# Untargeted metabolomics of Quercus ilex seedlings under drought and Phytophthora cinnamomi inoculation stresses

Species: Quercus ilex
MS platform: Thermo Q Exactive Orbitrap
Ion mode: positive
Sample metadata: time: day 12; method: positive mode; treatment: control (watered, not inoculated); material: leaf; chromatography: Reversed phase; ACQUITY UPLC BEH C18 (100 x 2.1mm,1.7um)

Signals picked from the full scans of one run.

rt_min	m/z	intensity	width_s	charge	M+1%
4.10	389.1413	1.8e6	3	-	-
4.10	391.1570	1.7e6	3	-	-
4.10	649.2118	1.6e6	3	1	32
4.10	133.1009	1.5e6	3	-	-
4.10	123.1166	1.5e6	4	-	-
4.10	169.0493	1.4e6	11	-	-
4.10	390.1752	1.3e6	3	-	-
4.10	485.1281	1.3e6	3	-	-
4.12	551.1725	1.7e6	5	1	25
4.12	357.1174	1.4e6	3	-	-
4.13	293.0288	5.5e6	3	1	13
4.13	225.1230	3.6e6	3	-	-
4.13	438.1023	2.5e6	6	-	-
4.13	421.1675	1.6e6	4	-	-
4.13	169.0856	1.4e6	5	-	-
4.15	173.0285	4.9e6	147	-	-
4.15	125.0387	3.2e6	158	-	-
4.15	404.1699	2.9e6	5	1	40
4.15	384.1437	2.7e6	4	1	27
4.15	349.0912	2.5e6	4	-	-
4.15	731.1597	1.7e6	3	-	-
4.15	136.9894	1.6e6	159	-	-
4.15	177.0543	1.1e6	3	-	-
4.15	232.1540	1.0e6	2	-	-
4.15	221.1169	9.9e5	6	-	-
4.16	165.0908	3.7e6	3	-	-
4.16	153.0544	1.5e6	7	-	-
4.16	482.1657	1.2e6	3	-	-
4.16	371.0734	1.0e6	3	-	-
4.17	185.0777	6.3e6	3	-	-
4.17	319.1496	3.7e6	3	-	-
4.17	182.0809	3.0e6	3	-	-
4.17	501.1571	2.9e6	3	-	-
4.17	140.0704	2.4e6	3	-	-
4.17	449.1623	2.1e6	4	1	19
4.17	479.1729	2.0e6	4	-	-
4.17	496.2017	1.4e6	3	-	-
4.17	398.2016	1.2e6	4	-	-
4.17	284.1125	1.2e6	3	-	-
4.17	206.0809	9.9e5	3	-	-
